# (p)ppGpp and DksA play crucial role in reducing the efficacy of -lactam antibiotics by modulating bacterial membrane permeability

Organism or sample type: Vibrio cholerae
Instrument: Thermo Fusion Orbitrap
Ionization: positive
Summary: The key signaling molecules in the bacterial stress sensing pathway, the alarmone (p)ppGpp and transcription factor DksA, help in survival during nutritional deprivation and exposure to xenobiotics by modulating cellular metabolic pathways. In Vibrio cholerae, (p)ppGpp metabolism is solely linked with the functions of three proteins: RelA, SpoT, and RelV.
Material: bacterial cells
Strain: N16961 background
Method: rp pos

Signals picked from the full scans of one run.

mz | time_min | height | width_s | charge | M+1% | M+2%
445.1706 | 10.88 | 2.0e4 | 11 | - | - | -
514.6511 | 10.88 | 1.5e4 | 16 | - | - | -
366.2403 | 10.88 | 1.4e4 | 37 | - | - | -
722.1660 | 10.88 | 1.3e4 | 12 | - | - | -
673.4811 | 10.88 | 1.2e4 | 53 | - | - | -
373.7628 | 10.88 | 1.2e4 | 14 | - | - | -
247.2057 | 10.88 | 1.2e4 | 20 | - | - | -
785.4653 | 10.88 | 9.2e3 | 18 | - | - | -
466.2928 | 10.91 | 4.8e4 | 9 | - | - | -
529.3734 | 10.91 | 2.4e4 | 7 | - | - | -
327.2524 | 10.91 | 2.0e4 | 9 | - | - | -
429.1984 | 10.91 | 1.7e4 | 11 | - | - | -
771.5061 | 10.91 | 1.4e4 | 18 | - | - | -
443.2979 | 10.91 | 1.0e4 | 11 | - | - | -
603.5353 | 10.91 | 9.8e3 | 28 | - | - | -
415.1828 | 10.91 | 8.9e3 | 7 | - | - | -
377.7385 | 10.94 | 4.0e4 | 18 | - | - | -
340.3938 | 10.94 | 2.5e4 | 14 | - | - | -
289.2163 | 10.94 | 1.6e4 | 30 | - | - | -
372.2931 | 10.94 | 1.4e4 | 16 | - | - | -
760.4518 | 10.94 | 1.2e4 | 21 | - | - | -
735.1908 | 10.94 | 1.1e4 | 21 | - | - | -
765.4647 | 10.94 | 9.5e3 | 9 | - | - | -
720.4892 | 10.94 | 8.0e3 | 14 | - | - | -
259.0665 | 10.94 | 7.2e3 | 27 | - | - | -
738.5055 | 10.97 | 4.9e4 | 18 | - | - | -
186.0042 | 10.97 | 2.7e4 | 9 | - | - | -
376.1740 | 10.97 | 2.2e4 | 9 | - | - | -
882.5700 | 10.97 | 2.0e4 | 12 | - | - | -
231.1743 | 10.97 | 1.7e4 | 9 | - | - | -
560.4707 | 10.97 | 1.6e4 | 25 | - | - | -
552.5079 | 10.97 | 1.3e4 | 21 | - | - | -
385.7246 | 10.97 | 1.3e4 | 16 | - | - | -
397.1723 | 10.97 | 1.2e4 | 7 | - | - | -
463.3984 | 10.97 | 1.2e4 | 11 | 3 | 74 | -
775.4206 | 10.97 | 1.1e4 | 11 | - | - | -
487.3241 | 10.97 | 8.2e3 | 7 | - | - | -
206.1023 | 10.97 | 7.6e3 | 48 | - | - | -
135.1169 | 10.97 | 7.3e3 | 21 | - | - | -
407.3369 | 11.00 | 4.9e4 | 10 | - | - | -
363.3105 | 11.00 | 4.2e4 | 5 | - | - | -
583.4420 | 11.00 | 4.2e4 | 7 | 1 | 24 | -
380.3371 | 11.00 | 3.4e4 | 7 | - | - | -
693.4769 | 11.00 | 3.3e4 | 9 | 1 | 45 | -
627.4671 | 11.00 | 2.5e4 | 7 | - | - | -
168.9801 | 11.00 | 2.1e4 | 133 | - | - | -
724.9756 | 11.00 | 2.0e4 | 19 | 2 | 83 | -
737.5008 | 11.00 | 1.8e4 | 11 | - | - | -
776.5740 | 11.00 | 1.8e4 | 9 | 1 | 55 | -
588.5013 | 11.00 | 1.6e4 | 37 | 1 | 37 | -
671.4949 | 11.00 | 1.5e4 | 7 | - | - | -
708.4724 | 11.00 | 1.3e4 | 18 | - | - | -
736.8416 | 11.00 | 1.2e4 | 19 | - | - | -
734.4712 | 11.00 | 1.1e4 | 27 | - | - | -
582.5087 | 11.00 | 9.4e3 | 11 | - | - | -
478.2930 | 11.03 | 1.5e4 | 14 | - | - | -
273.2214 | 11.03 | 1.4e4 | 51 | - | - | -
316.3091 | 11.03 | 1.1e4 | 16 | - | - | -
326.3419 | 11.03 | 1.0e4 | 12 | - | - | -
381.2976 | 11.06 | 1.7e4 | 7 | - | - | -
271.2057 | 11.06 | 1.1e4 | 34 | - | - | -
416.3559 | 11.09 | 4.3e4 | 9 | - | - | -
352.3211 | 11.09 | 3.1e4 | 9 | - | - | -
235.2057 | 11.09 | 2.5e4 | 11 | - | - | -
690.2752 | 11.09 | 2.3e4 | 21 | - | - | -
690.7197 | 11.09 | 2.0e4 | 30 | - | - | -
321.3153 | 11.09 | 1.4e4 | 7 | - | - | -
604.4412 | 11.09 | 7.4e3 | 7 | - | - | -
680.4877 | 11.12 | 3.8e4 | 7 | - | - | -
531.4985 | 11.12 | 3.5e4 | 44 | - | - | -
468.3084 | 11.12 | 2.1e4 | 9 | - | - | -
357.7404 | 11.12 | 2.1e4 | 27 | - | - | -
749.5172 | 11.12 | 1.6e4 | 25 | - | - | -
790.4307 | 11.12 | 1.4e4 | 27 | - | - | -
720.5438 | 11.12 | 1.1e4 | 23 | - | - | -
774.4570 | 11.12 | 1.0e4 | 25 | - | - | -
648.4699 | 11.12 | 7.3e3 | 11 | - | - | -
363.3106 | 11.15 | 4.8e4 | 7 | - | - | -
701.4925 | 11.15 | 4.7e4 | 21 | 1 | 52 | -
380.3371 | 11.15 | 4.3e4 | 7 | - | - | -
319.2844 | 11.15 | 3.6e4 | 7 | - | - | -
690.7336 | 11.15 | 3.6e4 | 21 | 1 | 46 | -
690.2898 | 11.15 | 3.5e4 | 16 | - | - | -
336.3109 | 11.15 | 3.1e4 | 11 | - | - | -
718.9673 | 11.15 | 1.9e4 | 16 | - | - | -
689.3989 | 11.15 | 1.7e4 | 7 | - | - | -
403.7379 | 11.15 | 1.3e4 | 9 | - | - | -
366.7271 | 11.15 | 1.2e4 | 23 | - | - | -
702.9929 | 11.15 | 1.2e4 | 18 | - | - | -
834.5495 | 11.15 | 8.4e3 | 9 | - | - | -
154.9647 | 11.15 | 5.8e3 | 11 | - | - | -
640.6245 | 11.18 | 4.5e4 | 18 | 1 | 45 | -
247.2057 | 11.18 | 2.4e4 | 7 | - | - | -
706.5278 | 11.18 | 1.9e4 | 48 | - | - | -
528.4992 | 11.18 | 1.8e4 | 12 | - | - | -
742.5760 | 11.18 | 6.7e3 | 11 | - | - | -
716.9650 | 11.18 | 6.0e3 | 12 | - | - | -
109.0761 | 11.18 | 5.2e3 | 9 | - | - | -
366.2979 | 11.21 | 4.0e4 | 7 | - | - | -
339.2895 | 11.21 | 2.3e4 | 9 | - | - | -
358.2416 | 11.21 | 1.4e4 | 23 | - | - | -
654.5848 | 11.21 | 1.4e4 | 16 | - | - | -
472.8351 | 11.21 | 1.2e4 | 23 | - | - | -
763.5935 | 11.21 | 1.2e4 | 18 | 1 | 55 | -
691.2770 | 11.21 | 8.6e3 | 12 | - | - | -
507.2695 | 11.24 | 3.8e4 | 7 | - | - | -
686.7038 | 11.24 | 2.5e4 | 16 | - | - | -
696.3680 | 11.24 | 2.3e4 | 16 | - | - | -
678.4725 | 11.24 | 2.2e4 | 12 | 1 | 31 | -
449.2665 | 11.24 | 2.0e4 | 7 | - | - | -
172.7505 | 11.24 | 1.8e4 | 16 | - | - | -
283.2031 | 11.24 | 1.1e4 | 27 | - | - | -
690.3016 | 11.24 | 9.7e3 | 20 | - | - | -
172.7530 | 11.24 | 9.7e3 | 12 | - | - | -
712.9925 | 11.24 | 8.5e3 | 11 | - | - | -
373.2185 | 11.27 | 4.4e4 | 27 | - | - | -
701.9935 | 11.27 | 4.2e4 | 20 | - | - | -
312.3261 | 11.27 | 2.0e4 | 7 | - | - | -
695.5201 | 11.27 | 8.3e3 | 12 | - | - | -
744.4255 | 11.27 | 8.1e3 | 14 | - | - | -
364.2000 | 11.27 | 7.9e3 | 11 | - | - | -
718.4706 | 11.30 | 2.8e4 | 28 | - | - | -
584.4369 | 11.30 | 2.3e4 | 7 | - | - | -
532.5012 | 11.30 | 8.7e3 | 34 | - | - | -
735.5660 | 11.30 | 7.0e3 | 12 | - | - | -
452.3584 | 11.33 | 3.6e4 | 7 | - | - | -
597.4580 | 11.33 | 3.4e4 | 11 | 1 | 33 | -
496.3848 | 11.33 | 3.3e4 | 5 | - | - | -
653.5821 | 11.33 | 3.0e4 | 20 | - | - | -
355.2820 | 11.33 | 3.0e4 | 11 | - | - | -
457.3136 | 11.33 | 2.9e4 | 7 | - | - | -
501.3397 | 11.33 | 2.6e4 | 7 | - | - | -
663.4662 | 11.33 | 2.6e4 | 9 | - | - | -
540.4106 | 11.33 | 2.6e4 | 9 | - | - | -
641.4825 | 11.33 | 1.9e4 | 11 | - | - | -
350.3266 | 11.33 | 1.7e4 | 11 | - | - | -
545.3658 | 11.33 | 1.6e4 | 7 | - | - | -
333.3000 | 11.33 | 1.2e4 | 21 | - | - | -
685.5093 | 11.33 | 1.1e4 | 9 | - | - | -
790.5865 | 11.33 | 1.0e4 | 7 | - | - | -
553.4310 | 11.36 | 4.9e4 | 11 | 1 | 38 | -
670.4677 | 11.36 | 4.3e4 | 12 | 1 | 45 | -
291.1955 | 11.36 | 3.8e4 | 12 | - | - | -
597.5207 | 11.36 | 3.6e4 | 11 | 1 | 37 | -
363.1965 | 11.36 | 3.5e4 | 16 | - | - | -
413.2876 | 11.36 | 3.5e4 | 7 | - | - | -
702.5348 | 11.36 | 3.5e4 | 11 | 1 | 41 | -
408.3321 | 11.36 | 3.0e4 | 11 | - | - | -
684.4587 | 11.36 | 3.0e4 | 12 | 1 | 45 | -
179.0703 | 11.36 | 2.6e4 | 12 | - | - | -
707.4912 | 11.36 | 2.6e4 | 11 | 1 | 42 | -
751.5182 | 11.36 | 2.1e4 | 11 | - | - | -
299.2006 | 11.36 | 1.7e4 | 9 | - | - | -
385.1785 | 11.36 | 1.6e4 | 16 | - | - | -
411.1879 | 11.36 | 1.2e4 | 7 | - | - | -
105.0398 | 11.36 | 8.9e3 | 64 | - | - | -
795.5457 | 11.36 | 8.2e3 | 7 | - | - | -
468.0705 | 11.36 | 7.8e3 | 11 | 3 | 115 | -
726.5054 | 11.36 | 5.6e3 | 16 | - | - | -
410.4720 | 11.39 | 2.3e4 | 9 | - | - | -
675.4213 | 11.39 | 1.1e4 | 9 | - | - | -
760.5467 | 11.39 | 1.1e4 | 16 | - | - | -
259.0665 | 11.39 | 5.9e3 | 18 | - | - | -
350.7150 | 11.42 | 3.1e4 | 14 | 2 | 43 | -
498.4883 | 11.42 | 2.7e4 | 11 | - | - | -
378.3349 | 11.42 | 2.6e4 | 7 | - | - | -
356.3159 | 11.42 | 2.1e4 | 9 | - | - | -
715.0010 | 11.42 | 1.9e4 | 16 | - | - | -
730.4749 | 11.42 | 1.5e4 | 14 | 2 | 109 | -
285.2215 | 11.42 | 1.2e4 | 25 | - | - | -
508.5815 | 11.42 | 1.1e4 | 18 | - | - | -
774.5264 | 11.42 | 9.4e3 | 27 | - | - | -
351.2506 | 11.42 | 9.1e3 | 7 | - | - | -
480.5503 | 11.45 | 3.6e4 | 14 | 1 | 37 | -
475.2819 | 11.45 | 2.7e4 | 9 | - | - | -
355.0025 | 11.45 | 2.0e4 | 23 | 3 | 43 | -
88.0839 | 11.45 | 7.9e3 | 35 | - | - | -
603.5344 | 11.45 | 7.3e3 | 14 | - | - | -
534.4353 | 11.45 | 6.7e3 | 11 | - | - | -
225.2213 | 11.45 | 6.6e3 | 28 | - | - | -
118.0863 | 11.45 | 6.2e3 | 11 | - | - | -
534.8882 | 11.48 | 2.8e4 | 5 | - | - | -
162.9914 | 11.48 | 2.6e4 | 57 | - | - | -
532.0000 | 11.48 | 2.3e4 | 44 | - | - | -
275.2371 | 11.48 | 2.3e4 | 23 | - | - | -
812.5920 | 11.48 | 8.7e3 | 11 | - | - | -
534.4461 | 11.48 | 6.9e3 | 9 | - | - | -
721.6471 | 11.50 | 2.7e4 | 7 | - | - | -
711.4526 | 11.50 | 2.6e4 | 7 | - | - | -
647.4641 | 11.50 | 1.5e4 | 37 | - | - | -
722.6607 | 11.50 | 1.1e4 | 7 | - | - | -
121.0165 | 11.50 | 8.5e3 | 35 | - | - | -
155.1067 | 11.50 | 8.1e3 | 30 | - | - | -
784.4967 | 11.50 | 7.6e3 | 7 | - | - | -
344.2619 | 11.50 | 7.3e3 | 7 | - | - | -
109.0761 | 11.50 | 6.5e3 | 12 | - | - | -
716.2862 | 11.53 | 2.0e4 | 14 | - | - | -
882.5703 | 11.53 | 1.1e4 | 20 | - | - | -
289.2738 | 11.53 | 1.1e4 | 64 | - | - | -
285.1911 | 11.53 | 1.0e4 | 44 | - | - | -
628.2675 | 11.53 | 1.0e4 | 57 | - | - | -
120.0198 | 11.53 | 9.9e3 | 62 | - | - | -
552.5078 | 11.53 | 8.8e3 | 30 | - | - | -
175.9852 | 11.53 | 8.6e3 | 37 | - | - | -
169.1223 | 11.53 | 8.1e3 | 16 | - | - | -
758.2216 | 11.53 | 6.7e3 | 9 | - | - | -
720.5336 | 11.56 | 4.4e4 | 23 | - | - | -
727.5075 | 11.56 | 3.9e4 | 11 | 2 | 89 | -
743.9831 | 11.56 | 2.5e4 | 11 | - | - | -
370.7483 | 11.56 | 1.8e4 | 12 | - | - | -
485.8429 | 11.56 | 1.6e4 | 9 | 2 | 55 | -
754.4796 | 11.56 | 1.5e4 | 14 | - | - | -
800.4751 | 11.56 | 1.5e4 | 11 | - | - | -
816.4483 | 11.56 | 1.2e4 | 11 | - | - | -
416.7453 | 11.56 | 1.1e4 | 7 | - | - | -
730.4987 | 11.56 | 1.1e4 | 7 | - | - | -
760.4876 | 11.56 | 7.9e3 | 7 | - | - | -
205.1587 | 11.56 | 7.2e3 | 9 | - | - | -
530.4317 | 11.59 | 3.0e4 | 9 | - | - | -
716.3022 | 11.59 | 1.7e4 | 14 | - | - | -
148.9758 | 11.59 | 1.3e4 | 25 | - | - | -
399.3470 | 11.59 | 1.1e4 | 21 | - | - | -
267.0327 | 11.59 | 9.6e3 | 9 | - | - | -
589.5193 | 11.62 | 1.6e4 | 34 | - | - | -
163.0390 | 11.68 | 1.2e4 | 14 | - | - | -
716.7034 | 11.68 | 1.0e4 | 11 | - | - | -
539.4016 | 11.68 | 1.0e4 | 18 | - | - | -
382.3321 | 11.68 | 1.0e4 | 9 | - | - | -
406.3293 | 11.71 | 4.8e4 | 14 | 1 | 23 | -
401.2481 | 11.71 | 4.5e4 | 9 | - | - | -
435.2051 | 11.71 | 4.1e4 | 9 | - | - | -
903.1244 | 11.71 | 3.8e4 | 9 | 2 | 130 | -
623.5361 | 11.71 | 3.7e4 | 19 | 1 | 42 | -
430.2014 | 11.71 | 3.7e4 | 9 | - | - | -
287.2369 | 11.71 | 3.5e4 | 11 | - | - | -
696.4891 | 11.71 | 3.4e4 | 27 | 1 | 64 | -
419.2295 | 11.71 | 3.2e4 | 9 | - | - | -
466.3506 | 11.71 | 3.2e4 | 9 | - | - | -
418.3531 | 11.71 | 3.0e4 | 9 | - | - | -
551.3648 | 11.71 | 2.8e4 | 9 | - | - | -
887.6274 | 11.71 | 2.5e4 | 9 | 2 | 85 | -
421.2535 | 11.71 | 2.0e4 | 9 | - | - | -
916.6341 | 11.71 | 1.7e4 | 9 | - | - | -
749.5239 | 11.71 | 1.6e4 | 12 | - | - | -
493.2507 | 11.71 | 1.5e4 | 9 | - | - | -
102.0996 | 11.71 | 1.4e4 | 73 | - | - | -
666.4973 | 11.71 | 1.3e4 | 39 | - | - | -
750.5364 | 11.71 | 1.2e4 | 21 | - | - | -
563.5036 | 11.71 | 1.1e4 | 37 | - | - | -
447.3468 | 11.71 | 1.0e4 | 32 | - | - | -
734.5324 | 11.71 | 9.0e3 | 16 | - | - | -
307.1906 | 11.71 | 7.6e3 | 18 | - | - | -
577.5208 | 11.74 | 4.0e4 | 27 | - | - | -
628.4992 | 11.74 | 3.0e4 | 7 | - | - | -
537.5355 | 11.74 | 2.1e4 | 23 | - | - | -
385.7246 | 11.77 | 4.9e4 | 12 | - | - | -
501.3762 | 11.77 | 4.7e4 | 12 | - | - | -
584.4734 | 11.77 | 3.5e4 | 9 | - | - | -
545.4021 | 11.77 | 3.5e4 | 11 | - | - | -
589.4288 | 11.77 | 2.2e4 | 9 | - | - | -
577.5093 | 11.77 | 2.0e4 | 30 | - | - | -
523.4206 | 11.77 | 1.7e4 | 7 | - | - | -
261.2214 | 11.77 | 9.5e3 | 14 | - | - | -
452.3946 | 11.80 | 4.3e4 | 9 | - | - | -
741.4679 | 11.80 | 4.3e4 | 18 | 1 | 46 | -
413.3238 | 11.80 | 3.6e4 | 9 | - | - | -
408.3684 | 11.80 | 2.9e4 | 9 | - | - | -
479.3941 | 11.80 | 2.3e4 | 9 | - | - | -
369.2976 | 11.80 | 2.2e4 | 9 | - | - | -
391.3418 | 11.80 | 2.0e4 | 9 | - | - | -
435.3680 | 11.80 | 1.8e4 | 9 | - | - | -
525.4788 | 11.80 | 1.8e4 | 35 | - | - | -
416.7454 | 11.80 | 1.7e4 | 11 | - | - | -
704.4869 | 11.80 | 1.5e4 | 25 | - | - | -
816.4471 | 11.80 | 1.4e4 | 11 | - | - | -
372.7168 | 11.80 | 1.0e4 | 16 | - | - | -
556.5300 | 11.83 | 4.7e4 | 12 | 1 | 30 | -
800.4748 | 11.83 | 4.4e4 | 16 | 1 | 41 | -
718.4717 | 11.83 | 3.5e4 | 23 | - | - | -
754.4791 | 11.83 | 3.3e4 | 14 | 1 | 51 | -
485.8430 | 11.83 | 3.0e4 | 12 | 2 | 71 | -
750.9930 | 11.83 | 3.0e4 | 11 | 2 | 70 | -
713.5157 | 11.83 | 2.6e4 | 27 | - | - | -
724.9770 | 11.83 | 2.3e4 | 12 | 2 | 86 | -
578.5232 | 11.83 | 2.0e4 | 25 | - | - | -
379.7347 | 11.83 | 1.9e4 | 12 | 2 | 46 | -
357.2433 | 11.83 | 1.9e4 | 14 | - | - | -
422.2042 | 11.83 | 1.9e4 | 14 | - | - | -
727.5077 | 11.83 | 1.7e4 | 11 | 2 | 104 | -
737.0016 | 11.83 | 1.6e4 | 9 | - | - | -
706.5018 | 11.83 | 9.5e3 | 18 | - | - | -
715.0016 | 11.83 | 9.1e3 | 12 | - | - | -
790.4464 | 11.86 | 2.8e4 | 12 | 1 | 44 | -
736.5140 | 11.86 | 2.7e4 | 18 | 1 | 46 | -
391.7541 | 11.86 | 2.5e4 | 14 | 2 | 48 | -
733.4320 | 11.86 | 2.4e4 | 14 | 1 | 42 | -
363.7227 | 11.86 | 2.3e4 | 14 | - | - | -
757.4321 | 11.86 | 2.1e4 | 14 | - | - | -
734.4706 | 11.86 | 1.7e4 | 14 | - | - | -
105.0398 | 11.86 | 1.6e4 | 37 | - | - | -
709.4809 | 11.86 | 1.4e4 | 9 | 2 | 72 | -
388.3422 | 11.86 | 1.3e4 | 21 | - | - | -
384.7463 | 11.86 | 1.2e4 | 14 | - | - | -
784.4977 | 11.86 | 1.2e4 | 12 | - | - | -
233.1149 | 11.86 | 1.1e4 | 21 | - | - | -
472.8350 | 11.86 | 1.1e4 | 9 | - | - | -
175.9853 | 11.86 | 1.0e4 | 28 | - | - | -
824.4423 | 11.86 | 9.6e3 | 12 | - | - | -
789.4766 | 11.86 | 9.4e3 | 11 | - | - | -
710.4728 | 11.86 | 9.3e3 | 14 | - | - | -
801.4362 | 11.86 | 8.0e3 | 9 | - | - | -
765.4656 | 11.89 | 4.0e4 | 14 | 1 | 36 | -
760.4859 | 11.89 | 3.6e4 | 14 | - | - | -
478.3680 | 11.89 | 3.1e4 | 14 | 1 | 36 | -
372.3191 | 11.89 | 2.4e4 | 23 | - | - | -
330.3367 | 11.89 | 2.0e4 | 28 | - | - | -
774.4590 | 11.89 | 1.8e4 | 14 | - | - | -
143.9969 | 11.89 | 1.6e4 | 44 | - | - | -
419.7147 | 11.89 | 1.6e4 | 14 | - | - | -
779.4385 | 11.89 | 1.5e4 | 18 | - | - | -
693.5274 | 11.89 | 1.5e4 | 12 | - | - | -
775.4210 | 11.89 | 1.4e4 | 16 | - | - | -
728.4629 | 11.89 | 1.2e4 | 11 | - | - | -
452.2773 | 11.89 | 1.1e4 | 28 | - | - | -
792.5126 | 11.89 | 9.5e3 | 7 | - | - | -
831.4693 | 11.89 | 8.3e3 | 9 | - | - | -
365.1056 | 11.89 | 7.1e3 | 9 | - | - | -
185.0807 | 11.89 | 6.9e3 | 25 | - | - | -
168.9803 | 11.92 | 2.4e4 | 82 | - | - | -
805.4542 | 11.92 | 2.1e4 | 16 | - | - | -
791.4817 | 11.92 | 1.9e4 | 16 | - | - | -
827.4366 | 11.92 | 1.1e4 | 11 | - | - | -
233.0768 | 11.92 | 1.0e4 | 16 | - | - | -
739.4497 | 11.92 | 9.3e3 | 12 | - | - | -
415.1828 | 11.92 | 7.8e3 | 14 | - | - | -
357.1473 | 11.92 | 6.9e3 | 9 | - | - | -
103.0068 | 11.95 | 1.7e4 | 14 | - | - | -
136.0044 | 11.95 | 1.7e4 | 34 | - | - | -
310.2070 | 11.95 | 1.6e4 | 67 | - | - | -
351.7228 | 11.95 | 1.4e4 | 23 | - | - | -
442.3010 | 11.95 | 1.3e4 | 69 | - | - | -
194.9998 | 11.95 | 9.8e3 | 27 | - | - | -
121.0174 | 11.95 | 9.5e3 | 23 | - | - | -
524.3714 | 11.95 | 9.4e3 | 16 | - | - | -
81.0172 | 11.95 | 8.0e3 | 46 | - | - | -
349.1811 | 11.95 | 7.9e3 | 12 | - | - | -
207.0628 | 11.95 | 7.5e3 | 18 | - | - | -
103.9782 | 11.98 | 4.0e4 | 39 | - | - | -
70.9806 | 11.98 | 2.3e4 | 35 | - | - | -
152.9693 | 11.98 | 2.1e4 | 35 | - | - | -
180.9842 | 11.98 | 1.5e4 | 27 | - | - | -
153.0051 | 11.98 | 1.4e4 | 32 | - | - | -
138.9894 | 11.98 | 1.4e4 | 30 | - | - | -
158.0125 | 11.98 | 1.4e4 | 36 | - | - | -
88.9527 | 11.98 | 1.4e4 | 32 | - | - | -
257.1360 | 11.98 | 9.7e3 | 50 | - | - | -
142.0350 | 11.98 | 9.4e3 | 35 | - | - | -
317.1273 | 11.98 | 9.3e3 | 30 | - | - | -
154.9647 | 11.98 | 8.8e3 | 32 | - | - | -
217.0384 | 11.98 | 8.6e3 | 39 | - | - | -
203.0591 | 11.98 | 7.9e3 | 30 | - | - | -
202.0331 | 11.98 | 7.9e3 | 11 | - | - | -
165.0889 | 11.98 | 6.2e3 | 28 | - | - | -
255.0588 | 12.01 | 3.7e4 | 32 | - | - | -
177.0070 | 12.01 | 2.0e4 | 36 | - | - | -
144.9809 | 12.01 | 1.5e4 | 34 | - | - | -
197.0178 | 12.01 | 8.3e3 | 21 | - | - | -
183.1008 | 12.01 | 7.5e3 | 21 | - | - | -
301.1411 | 12.04 | 4.8e4 | 78 | 1 | 18 | -
120.9809 | 12.04 | 4.8e4 | 41 | - | - | -
162.9737 | 12.04 | 4.2e4 | 28 | - | - | -
125.9863 | 12.04 | 4.1e4 | 37 | - | - | -
482.3243 | 12.04 | 3.9e4 | 14 | - | - | -
134.0355 | 12.04 | 3.8e4 | 48 | - | - | -
123.0034 | 12.04 | 3.7e4 | 39 | - | - | -
158.9631 | 12.04 | 3.0e4 | 36 | - | - | -
88.9911 | 12.04 | 2.8e4 | 37 | - | - | -
174.9756 | 12.04 | 2.5e4 | 34 | - | - | -
359.2106 | 12.04 | 2.1e4 | 39 | - | - | -
437.1936 | 12.04 | 1.8e4 | 18 | - | - | -
160.9600 | 12.04 | 1.8e4 | 34 | - | - | -
153.0071 | 12.04 | 1.7e4 | 36 | - | - | -
345.1950 | 12.04 | 1.7e4 | 23 | - | - | -
167.0227 | 12.04 | 1.6e4 | 37 | - | - | -
151.0452 | 12.04 | 1.5e4 | 85 | - | - | -
398.2416 | 12.04 | 1.0e4 | 16 | - | - | -
131.9615 | 12.04 | 9.7e3 | 53 | - | - | -
252.9612 | 12.04 | 8.1e3 | 21 | - | - | -
313.1986 | 12.04 | 6.9e3 | 32 | - | - | -
175.0278 | 12.04 | 5.8e3 | 30 | - | - | -
453.1676 | 12.04 | 5.7e3 | 7 | - | - | -
142.9494 | 12.07 | 4.3e4 | 34 | - | - | -
120.9788 | 12.07 | 3.2e4 | 35 | - | - | -
157.0836 | 12.07 | 3.0e4 | 80 | - | - | -
140.0319 | 12.07 | 1.8e4 | 48 | - | - | -
176.9744 | 12.07 | 1.7e4 | 28 | - | - | -
277.0959 | 12.07 | 1.7e4 | 32 | - | - | -
103.0067 | 12.07 | 1.6e4 | 12 | - | - | -
71.9520 | 12.07 | 1.6e4 | 36 | - | - | -
301.1327 | 12.07 | 1.3e4 | 34 | - | - | -
